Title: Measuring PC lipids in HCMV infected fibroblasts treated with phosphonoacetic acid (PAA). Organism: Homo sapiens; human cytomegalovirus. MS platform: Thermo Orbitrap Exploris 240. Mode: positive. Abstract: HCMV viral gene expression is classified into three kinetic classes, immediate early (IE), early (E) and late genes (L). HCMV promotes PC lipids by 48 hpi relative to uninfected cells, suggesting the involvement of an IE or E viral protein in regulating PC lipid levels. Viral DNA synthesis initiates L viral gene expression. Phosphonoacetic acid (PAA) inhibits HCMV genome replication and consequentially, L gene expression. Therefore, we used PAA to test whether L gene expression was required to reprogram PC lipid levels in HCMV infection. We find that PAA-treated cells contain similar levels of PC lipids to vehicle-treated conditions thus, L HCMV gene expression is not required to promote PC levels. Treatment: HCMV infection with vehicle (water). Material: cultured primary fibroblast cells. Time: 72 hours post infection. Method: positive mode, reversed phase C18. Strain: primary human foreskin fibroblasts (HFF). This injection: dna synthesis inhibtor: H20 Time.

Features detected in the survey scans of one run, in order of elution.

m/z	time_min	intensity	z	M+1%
444.4049	15.16	1.1e5	-	-
438.3786	15.16	6.8e4	-	-
556.4417	15.18	7.3e4	-	-
612.1822	15.18	6.9e4	-	-
582.8617	15.20	6.1e4	-	-
236.1726	15.21	6.3e4	-	-
700.2535	15.21	6.1e4	-	-
306.2904	15.23	7.8e4	-	-
223.1805	15.23	6.2e4	-	-
592.4571	15.25	8.7e4	-	-
540.4465	15.25	8.3e4	-	-
864.8529	15.26	4.2e5	-	-
369.3516	15.26	4.0e5	1	31
865.8562	15.26	3.7e5	-	-
948.9463	15.26	2.2e5	1	80
920.9149	15.26	1.7e5	-	-
935.9337	15.26	1.3e5	-	-
660.6145	15.26	1.1e5	-	-
1685.9559	15.26	9.5e4	-	-
870.8127	15.26	9.4e4	-	-
733.4519	15.26	6.6e4	-	-
906.8992	15.28	2.2e5	1	84
934.9312	15.28	1.2e5	-	-
1686.4562	15.28	8.2e4	-	-
564.4256	15.29	1.2e5	-	-
251.1641	15.29	1.1e5	-	-
210.1853	15.29	6.6e4	-	-
907.2600	15.31	7.3e4	-	-
447.3467	15.31	6.8e4	-	-
584.4729	15.31	6.6e4	-	-
217.1069	15.33	5.9e4	-	-
559.4935	15.34	1.4e5	-	-
724.5338	15.34	1.1e5	-	-
221.1172	15.34	9.9e4	-	-
431.2377	15.34	9.5e4	-	-
835.2392	15.34	7.8e4	-	-
862.6460	15.34	7.5e4	-	-
536.1651	15.34	6.5e4	-	-
443.2194	15.36	6.8e4	-	-
591.4364	15.37	9.9e4	-	-
467.3824	15.37	8.7e4	-	-
705.4206	15.39	7.7e4	-	-
496.4197	15.41	8.9e4	-	-
691.4051	15.42	1.1e5	-	-
575.1750	15.42	8.5e4	-	-
300.0722	15.44	6.9e4	-	-
738.5495	15.45	9.2e4	-	-
862.6471	15.45	7.7e4	-	-
719.4360	15.45	7.6e4	-	-
549.2403	15.47	1.7e5	-	-
318.2444	15.47	9.6e4	-	-
687.2008	15.47	8.1e4	-	-
223.1805	15.47	7.2e4	-	-
207.1856	15.47	6.9e4	-	-
497.3817	15.47	6.7e4	-	-
209.0808	15.49	1.0e5	-	-
626.2821	15.49	9.2e4	-	-
800.5945	15.49	8.1e4	-	-
779.5564	15.49	6.8e4	-	-
520.3994	15.50	1.4e5	-	-
614.4831	15.50	8.0e4	-	-
545.4392	15.50	7.7e4	-	-
240.2323	15.53	9.3e4	-	-
593.5977	15.53	8.9e4	-	-
1400.3155	15.55	1.9e5	-	-
1399.3116	15.55	1.4e5	-	-
556.4411	15.55	9.2e4	-	-
558.4512	15.55	7.8e4	-	-
533.4025	15.57	8.1e4	-	-
512.4155	15.58	1.1e5	-	-
578.4412	15.58	8.9e4	-	-
438.3785	15.58	8.4e4	-	-
540.4468	15.58	6.6e4	-	-
727.5052	15.60	6.6e4	-	-
544.1376	15.61	8.0e4	-	-
354.8947	15.61	7.1e4	-	-
556.2551	15.61	6.0e4	-	-
712.4862	15.63	7.2e4	-	-
719.4362	15.65	8.2e4	-	-
685.4358	15.65	7.5e4	-	-
279.0933	15.66	1.9e5	-	-
262.1519	15.66	6.9e4	-	-
230.2115	15.66	6.6e4	-	-
415.2725	15.68	2.0e5	-	-
533.4028	15.69	7.3e4	-	-
835.2392	15.73	9.7e4	-	-
507.4237	15.73	7.0e4	-	-
236.1726	15.74	8.4e4	-	-
468.0051	15.74	7.8e4	-	-
908.2572	15.74	6.3e4	-	-
561.1597	15.74	6.0e4	-	-
699.2558	15.76	9.7e4	-	-
560.4958	15.76	6.9e4	-	-
531.4620	15.76	6.5e4	-	-
306.2903	15.78	6.7e4	-	-
562.4462	15.81	1.3e5	-	-
422.3264	15.81	8.5e4	-	-
520.4357	15.81	7.6e4	-	-
216.1958	15.82	1.0e5	-	-
444.4047	15.84	1.1e5	-	-
687.2010	15.87	7.8e4	-	-
610.6245	15.87	7.0e4	-	-
213.2043	15.90	7.3e4	-	-
733.4522	15.90	6.4e4	-	-
906.2594	15.92	1.0e5	-	-
498.2434	15.92	7.6e4	-	-
821.1896	15.92	6.5e4	-	-
496.0366	15.94	7.1e4	-	-
719.4365	15.97	8.8e4	-	-
658.5096	15.97	6.4e4	-	-
700.2532	15.97	6.4e4	-	-
536.1651	15.97	6.3e4	-	-
300.0721	15.97	6.2e4	-	-
237.1961	15.98	8.3e4	-	-
574.4465	15.98	7.9e4	-	-
575.1748	16.00	8.1e4	-	-
737.5459	16.02	2.7e5	-	-
872.6510	16.02	9.8e4	-	-
422.3264	16.03	1.0e5	-	-
221.1172	16.03	8.4e4	-	-
540.4468	16.03	7.3e4	-	-
220.2059	16.03	6.4e4	-	-
582.8624	16.05	7.9e4	-	-
614.4833	16.05	7.5e4	-	-
211.1936	16.06	1.1e5	-	-
468.0050	16.06	6.1e4	-	-
677.3889	16.08	7.1e4	-	-
547.4183	16.08	6.3e4	-	-
431.2376	16.10	7.2e4	-	-
520.4355	16.10	7.1e4	-	-
208.2060	16.10	7.0e4	-	-
545.4393	16.10	6.3e4	-	-
223.1805	16.13	9.5e4	-	-
762.2181	16.13	9.1e4	-	-
230.2114	16.13	9.1e4	-	-
561.1592	16.13	8.7e4	-	-
266.2226	16.13	7.3e4	-	-
530.4201	16.13	6.6e4	-	-
517.4465	16.14	9.3e4	-	-
208.1695	16.14	6.2e4	-	-
506.4200	16.18	1.7e5	-	-
531.4621	16.18	1.1e5	-	-
578.4413	16.18	7.6e4	-	-
394.2223	16.18	6.8e4	-	-
691.4050	16.19	8.6e4	-	-
906.2599	16.19	7.0e4	-	-
384.3470	16.19	6.7e4	-	-
687.2018	16.21	9.4e4	-	-
520.4358	16.21	9.2e4	-	-
419.3157	16.21	9.0e4	-	-
699.2555	16.23	6.9e4	-	-
738.5498	16.23	6.5e4	-	-
593.5975	16.24	8.4e4	-	-
582.8624	16.24	8.4e4	-	-
311.2945	16.24	6.2e4	-	-
372.3189	16.26	1.5e5	-	-
238.1026	16.27	9.1e4	-	-
610.6244	16.27	7.5e4	-	-
240.2323	16.27	6.8e4	-	-
217.1070	16.29	7.1e4	-	-
394.3466	16.31	1.1e5	-	-
453.4778	16.31	8.8e4	-	-
215.2198	16.31	6.8e4	-	-
685.4351	16.31	6.4e4	-	-
262.1517	16.31	6.1e4	-	-
862.6470	16.32	1.1e5	-	-
596.6086	16.32	9.6e4	-	-
707.4907	16.32	8.2e4	-	-
908.2581	16.32	7.7e4	-	-
661.6158	16.32	6.7e4	-	-
207.1856	16.32	6.4e4	-	-
724.5339	16.34	7.8e4	-	-
800.5941	16.34	7.2e4	-	-
564.4256	16.34	6.2e4	-	-
468.0052	16.35	1.1e5	-	-
482.0206	16.35	6.5e4	-	-
467.3823	16.35	6.0e4	-	-
640.2976	16.39	1.3e5	-	-
571.4607	16.39	7.2e4	-	-
576.2973	16.39	6.6e4	-	-
779.5558	16.39	6.3e4	-	-
512.4154	16.40	8.3e4	-	-
702.8631	16.43	8.0e4	-	-
300.0722	16.43	7.7e4	-	-
530.4202	16.45	8.3e4	-	-
238.1670	16.45	6.5e4	-	-
835.2394	16.47	8.4e4	-	-
236.1726	16.50	7.3e4	-	-
252.2071	16.50	6.1e4	-	-
767.5841	16.53	1.4e5	-	-
262.1519	16.55	6.9e4	-	-
574.4463	16.56	9.9e4	-	-
498.2435	16.59	8.2e4	-	-
624.8473	16.59	6.7e4	-	-
306.2903	16.63	1.0e5	-	-
544.1375	16.63	7.9e4	-	-
213.2042	16.63	6.8e4	-	-
687.2018	16.64	9.6e4	-	-
733.4518	16.66	6.2e4	-	-
906.2589	16.67	1.1e5	-	-
